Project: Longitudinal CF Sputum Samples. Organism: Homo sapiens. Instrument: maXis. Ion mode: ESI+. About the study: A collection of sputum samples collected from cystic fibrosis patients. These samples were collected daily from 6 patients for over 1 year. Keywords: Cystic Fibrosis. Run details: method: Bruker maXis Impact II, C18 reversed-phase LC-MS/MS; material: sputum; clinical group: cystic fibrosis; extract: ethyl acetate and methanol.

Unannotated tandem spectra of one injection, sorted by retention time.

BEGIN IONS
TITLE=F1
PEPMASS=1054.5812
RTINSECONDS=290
1054.5800 999
760.4233 363
761.4246 341
518.2936 247
923.4893 241
631.3792 217
519.2966 148
647.3383 141
636.3543 129
355.2441 119
924.5004 109
713.3705 101
419.2295 95
925.4893 82
490.2978 77
243.1337 73
633.3809 72
420.2273 66
762.4119 65
824.4091 56
1036.5598 53
827.9158 52
1037.5509 52
616.6635 52
732.4031 52
895.4692 50
662.3533 49
468.3128 48
END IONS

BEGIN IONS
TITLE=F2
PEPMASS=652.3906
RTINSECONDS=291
442.2665 999
359.1766 939
472.2601 827
571.3263 758
212.1042 466
246.0904 380
372.1588 272
440.2826 271
622.3622 257
572.3306 248
341.2140 233
473.2662 232
485.2415 215
427.2288 201
325.1836 177
86.0967 168
229.1541 159
594.3516 154
425.2407 147
360.1714 146
540.2881 143
443.2639 141
458.2454 138
604.3544 131
509.2728 130
543.3325 124
444.2650 117
554.2939 115
END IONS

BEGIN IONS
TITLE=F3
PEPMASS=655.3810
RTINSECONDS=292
359.1737 999
472.2585 867
571.3278 854
442.2645 848
246.0882 730
572.3287 561
325.1847 496
458.2429 423
440.2848 384
622.3613 382
86.0978 308
212.1005 299
509.2710 296
554.3039 271
473.2633 258
425.2379 243
444.2697 212
229.1536 192
543.3314 186
345.1540 167
326.2457 165
623.3595 151
526.3123 146
360.1767 143
231.1646 135
424.2638 124
653.3113 123
426.2391 121
END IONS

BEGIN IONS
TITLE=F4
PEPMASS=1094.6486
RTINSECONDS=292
1094.6477 999
866.4960 231
439.2967 214
229.1564 167
656.3701 95
496.3169 89
1076.6310 69
639.3815 63
867.4885 60
849.4792 57
599.3368 54
1077.6198 49
903.9588 47
906.9358 46
666.4136 46
497.3074 45
486.2572 44
895.5142 44
726.7180 43
848.4988 39
942.9207 39
809.4001 38
931.1050 38
702.2779 37
553.2905 36
582.4156 36
901.8160 36
1091.6218 35
END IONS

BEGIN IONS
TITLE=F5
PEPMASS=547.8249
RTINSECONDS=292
229.1537 999
173.1280 201
229.1205 172
230.1487 131
301.1733 127
286.1331 122
272.1793 119
544.2719 112
86.0937 93
493.1974 92
478.4283 89
545.6607 87
411.2198 86
182.0792 81
183.1071 79
372.1642 77
390.2509 77
497.3362 75
416.1836 73
199.1162 73
169.0797 72
525.2825 72
200.1368 71
187.1165 70
474.2593 68
326.2102 68
408.6923 68
183.1488 67
END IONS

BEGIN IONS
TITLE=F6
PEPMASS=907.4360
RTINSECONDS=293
907.4337 999
904.9502 202
347.1512 111
276.1169 85
616.3399 76
897.9620 72
905.4918 71
769.3808 69
258.1102 67
246.0891 65
905.0084 63
862.8989 63
769.8723 62
542.2967 60
380.1653 57
334.1721 56
678.8445 56
628.6357 56
633.8421 55
214.1212 53
333.1240 52
628.5485 50
904.4478 50
905.8198 50
229.1527 49
738.1147 49
579.2435 47
892.4612 47
END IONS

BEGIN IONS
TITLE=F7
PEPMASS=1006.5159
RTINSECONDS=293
1006.5140 999
923.9704 147
1003.5316 129
923.4534 127
941.9263 112
498.2752 110
794.1462 110
943.9954 103
951.4963 101
263.1438 99
867.0618 97
788.4346 88
138.0537 87
343.1968 87
763.7242 87
470.2285 86
742.3837 85
748.3991 82
116.1035 80
843.3928 80
187.1125 79
795.2888 78
1004.0239 77
1004.7637 75
875.0258 75
924.5085 75
877.4768 74
636.3176 73
END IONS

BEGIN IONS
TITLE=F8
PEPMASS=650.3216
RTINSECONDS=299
215.1212 999
243.1163 557
372.1558 392
373.1594 149
485.2362 115
344.1581 99
258.1450 99
225.1255 98
515.7372 93
549.2250 90
129.1008 88
392.1970 88
176.1239 78
285.1561 77
120.0813 75
638.2477 72
166.0946 68
512.7736 68
327.1859 67
488.2434 67
499.3101 66
178.0541 66
647.3436 66
522.3027 65
299.1136 64
130.0845 63
353.0874 63
188.0658 61
END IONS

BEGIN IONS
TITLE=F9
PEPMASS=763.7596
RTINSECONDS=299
486.2323 999
599.3166 664
458.2381 342
373.1503 324
487.2383 270
600.3153 211
366.1449 101
601.3540 100
616.3476 97
761.3948 96
464.9440 91
368.1548 90
392.2481 89
310.1718 86
571.3342 84
637.0649 83
760.3774 81
760.5770 80
316.1537 79
555.8753 78
761.5948 75
278.1208 74
418.7622 71
699.3702 71
547.7886 70
631.0670 70
345.1592 69
760.6376 68
END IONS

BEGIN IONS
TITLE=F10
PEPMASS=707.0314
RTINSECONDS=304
229.1535 999
230.1582 134
184.0740 109
246.0892 93
120.0793 84
349.1513 73
345.1579 62
704.0241 61
373.1956 60
704.3582 58
300.1913 47
218.0954 46
159.0902 46
703.3771 45
666.3496 44
302.1542 41
END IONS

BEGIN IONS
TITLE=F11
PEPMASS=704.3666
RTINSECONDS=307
229.1528 999
184.0712 520
704.3577 143
245.1325 134
230.1584 122
120.0774 113
202.0849 109
86.0981 106
110.0698 79
373.1808 78
217.1355 68
699.1514 64
155.0821 63
546.7357 61
588.2571 60
220.0774 60
654.6706 59
219.0848 58
563.2469 58
548.5384 57
159.0920 56
172.1108 56
702.0627 56
424.2238 55
697.5016 55
660.8662 54
312.1990 54
157.0590 53
END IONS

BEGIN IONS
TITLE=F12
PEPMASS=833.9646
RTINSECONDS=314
833.9586 999
450.2381 360
563.3147 260
519.2135 255
740.8892 240
322.1388 227
662.3823 217
703.3990 216
775.4673 198
746.9109 160
742.5759 149
293.1555 139
747.3690 135
410.2449 121
655.3804 121
803.9860 121
184.0749 117
798.7489 115
805.1990 114
661.3483 112
647.7577 110
798.0135 110
356.2109 109
792.3827 109
830.8157 109
520.2141 108
477.0642 107
655.7955 106
END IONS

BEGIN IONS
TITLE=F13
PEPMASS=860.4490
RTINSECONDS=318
381.1793 999
777.9110 605
851.4462 549
267.1356 454
494.2605 405
520.5099 382
216.0978 379
852.4376 370
860.4567 321
851.9501 308
778.3970 263
329.1800 250
778.9035 203
477.2381 180
363.1633 178
613.8135 171
382.1776 171
476.2561 153
670.8618 153
727.3754 151
607.3400 148
670.3610 146
166.0841 145
495.2570 134
228.1316 123
364.1773 120
708.3870 116
776.9371 111
END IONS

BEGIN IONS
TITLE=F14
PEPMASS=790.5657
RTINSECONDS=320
605.5495 999
606.5460 400
184.0719 373
603.5297 223
120.0751 194
339.2968 140
607.5497 129
604.5472 114
683.5714 111
215.1378 95
145.0637 81
137.1319 79
352.2915 79
775.7132 78
110.1118 77
501.2640 77
483.2210 75
265.2584 75
185.1246 74
567.7393 73
484.2254 71
511.3040 69
547.6819 68
788.1973 68
201.0837 67
722.4760 67
209.0768 67
775.3745 66
END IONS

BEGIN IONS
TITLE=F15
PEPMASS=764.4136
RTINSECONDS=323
300.1690 999
184.0726 383
272.1740 357
486.2502 276
301.1687 237
487.2553 219
373.1683 123
273.1756 119
600.3358 114
159.0954 113
279.1694 99
120.0813 95
448.2267 89
86.0985 85
160.0944 85
441.2302 83
449.2293 63
465.2506 63
185.0777 63
316.1105 62
571.3431 61
599.3283 61
488.2447 52
582.3308 52
138.9742 48
229.1231 47
214.1053 43
309.1130 42
END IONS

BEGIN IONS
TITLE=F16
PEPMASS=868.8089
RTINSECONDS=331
345.1933 999
865.4592 815
866.4618 778
606.5507 732
704.3936 623
804.4020 552
775.4575 548
627.7061 522
373.2003 511
831.4484 511
504.2433 500
346.1944 470
742.9554 451
746.7418 440
774.0370 440
522.5091 428
605.5609 428
767.8590 428
706.3387 424
750.9122 390
95.0864 383
785.3205 383
439.1910 379
584.3196 364
449.2461 360
529.3118 360
477.2423 349
813.7831 346
END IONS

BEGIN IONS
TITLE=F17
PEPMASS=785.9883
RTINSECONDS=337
184.0711 999
605.5464 589
603.5318 439
785.9805 283
604.5394 127
185.0826 124
783.6152 116
782.5543 115
783.5704 106
583.3416 99
656.2673 87
86.1026 86
648.4062 85
284.2002 83
239.1665 82
505.2623 80
768.0452 80
724.5264 79
462.3107 78
776.1208 77
332.1763 76
558.5075 74
585.3616 74
743.5929 74
293.1159 73
200.1334 72
227.1748 71
668.9229 70
END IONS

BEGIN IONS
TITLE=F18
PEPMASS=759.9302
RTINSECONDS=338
184.0732 999
274.0922 156
366.1370 150
168.0647 73
520.5051 71
367.1500 55
292.0997 50
138.0554 47
186.0768 44
END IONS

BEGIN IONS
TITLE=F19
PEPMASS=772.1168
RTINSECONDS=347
184.0722 999
770.6070 575
171.1099 175
769.5956 174
185.0739 128
274.0928 127
629.5502 112
637.8494 111
768.9657 86
580.8107 82
265.2776 79
366.1393 78
399.2213 78
686.4454 74
264.1318 70
582.3196 67
327.1473 66
761.9238 66
685.7213 64
687.4425 64
644.0145 62
769.9443 62
368.1361 60
604.5443 60
655.1943 60
688.4435 60
310.2102 59
572.3146 59
END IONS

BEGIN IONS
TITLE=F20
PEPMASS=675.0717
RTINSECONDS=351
184.0721 999
185.0774 154
175.1304 137
299.1758 116
340.1808 101
473.2158 101
558.8240 101
623.5358 100
187.0968 99
665.9709 99
670.3950 94
506.2244 93
86.0949 92
257.1196 90
615.6119 88
253.0980 87
196.0995 86
476.7026 86
135.0701 84
268.1645 84
269.1064 84
301.1839 84
516.1387 84
657.5394 81
351.1297 79
389.6806 78
207.1109 76
142.0289 75
END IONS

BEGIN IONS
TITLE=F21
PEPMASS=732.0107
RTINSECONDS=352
184.0739 999
339.2861 361
185.0771 171
392.2932 140
589.5579 121
512.2386 112
659.3087 97
661.3137 92
340.2908 82
587.5292 71
338.2786 68
337.2685 65
227.1731 55
124.9980 54
548.7397 54
590.5364 52
367.3245 51
466.3292 49
143.1171 45
728.6727 42
123.0422 41
379.7221 41
709.0504 41
729.4401 41
END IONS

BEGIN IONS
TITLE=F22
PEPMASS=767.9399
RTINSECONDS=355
184.0722 999
767.9495 559
516.2774 368
723.4217 234
215.1382 170
403.2019 141
619.3942 139
488.2863 129
761.9210 121
184.1026 120
724.4250 109
765.3811 108
272.1574 99
579.5273 93
729.3521 91
703.3840 90
417.3036 88
552.8462 87
568.6471 85
517.2982 84
586.3189 83
339.2912 82
237.1133 80
565.3928 80
625.5168 78
678.1617 77
520.5170 76
628.5829 74
END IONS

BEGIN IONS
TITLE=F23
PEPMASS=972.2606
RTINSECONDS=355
630.6178 999
954.7245 353
628.6018 283
631.6210 272
955.7267 254
648.6288 147
253.1117 123
612.6140 107
793.4482 98
649.6494 94
136.0748 93
792.6672 91
143.0811 88
632.6183 82
960.5408 79
793.1116 77
952.6903 75
454.1528 69
447.1951 68
793.7826 67
848.1364 67
646.6116 66
908.2358 66
531.2483 65
801.3997 64
630.5046 63
874.1857 63
629.6046 62
END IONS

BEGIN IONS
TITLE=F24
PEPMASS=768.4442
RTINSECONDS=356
184.0723 999
187.1421 180
766.5748 139
204.0863 100
619.3914 90
403.1930 87
506.3045 87
649.8813 83
650.3807 82
215.1408 70
518.6742 68
621.3937 68
292.1043 65
87.0966 65
300.1723 64
729.7324 57
702.3597 57
488.2886 56
516.2858 56
339.2872 53
625.5190 53
274.0931 52
107.0808 52
261.1732 51
632.2936 51
724.4160 50
375.1985 50
272.1654 49
END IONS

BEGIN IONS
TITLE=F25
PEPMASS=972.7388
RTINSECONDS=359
630.6154 999
954.7205 385
631.6241 379
648.6277 253
628.6049 170
955.7369 137
632.6254 127
792.6700 93
253.1154 92
649.6304 87
814.2911 76
629.6021 75
968.8809 69
726.3837 68
858.2670 65
953.7062 61
235.1151 61
676.3167 61
793.7936 60
297.2071 59
621.3344 57
890.6964 56
672.8296 54
792.4244 54
694.8800 53
514.2468 52
294.2404 51
820.2484 51
END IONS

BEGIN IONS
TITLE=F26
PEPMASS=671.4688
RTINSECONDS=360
129.1020 999
186.1230 838
671.4731 628
566.4245 455
138.0572 344
184.0742 320
453.3410 194
567.4258 186
548.4200 168
209.0804 132
84.0837 130
404.2488 121
435.3290 101
139.0850 98
86.0973 96
187.1281 91
197.1615 91
653.4517 91
226.1246 91
356.2273 88
243.1391 87
282.2801 87
406.2317 86
538.4340 83
120.0817 82
130.1138 77
299.2079 77
612.6063 76
END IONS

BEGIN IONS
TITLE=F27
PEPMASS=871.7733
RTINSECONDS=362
871.7701 999
459.2111 326
865.7619 243
437.1934 211
453.1598 206
455.1646 202
696.9642 198
703.7543 193
299.1709 184
660.3563 162
182.0955 158
443.2790 157
626.8474 151
543.3050 149
487.2558 146
705.3065 146
737.3694 145
704.7111 142
527.7801 141
855.1205 141
185.0783 138
866.4621 138
302.1536 134
391.1532 134
613.5132 134
767.3610 134
427.2645 133
664.4473 131
END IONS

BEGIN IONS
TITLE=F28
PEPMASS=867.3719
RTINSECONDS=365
453.1669 999
454.1699 294
437.1947 141
455.1671 112
605.5463 80
522.5192 46
86.0967 41
END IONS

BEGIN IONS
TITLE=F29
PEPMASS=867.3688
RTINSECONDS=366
453.1670 999
454.1670 229
437.1890 179
605.5560 93
455.1796 73
522.5196 56
521.4967 55
604.5321 53
540.5273 50
606.5577 49
438.1958 41
264.2654 41
345.1966 41
END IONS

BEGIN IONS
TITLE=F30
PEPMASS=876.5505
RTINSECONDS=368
462.3404 999
282.2782 763
444.3300 376
264.2674 321
463.3409 169
283.2812 166
300.2833 98
445.3315 74
265.2727 65
184.0734 63
266.2765 61
437.1936 60
438.2064 57
415.2267 49
534.5197 45
463.2686 44
414.3188 44
END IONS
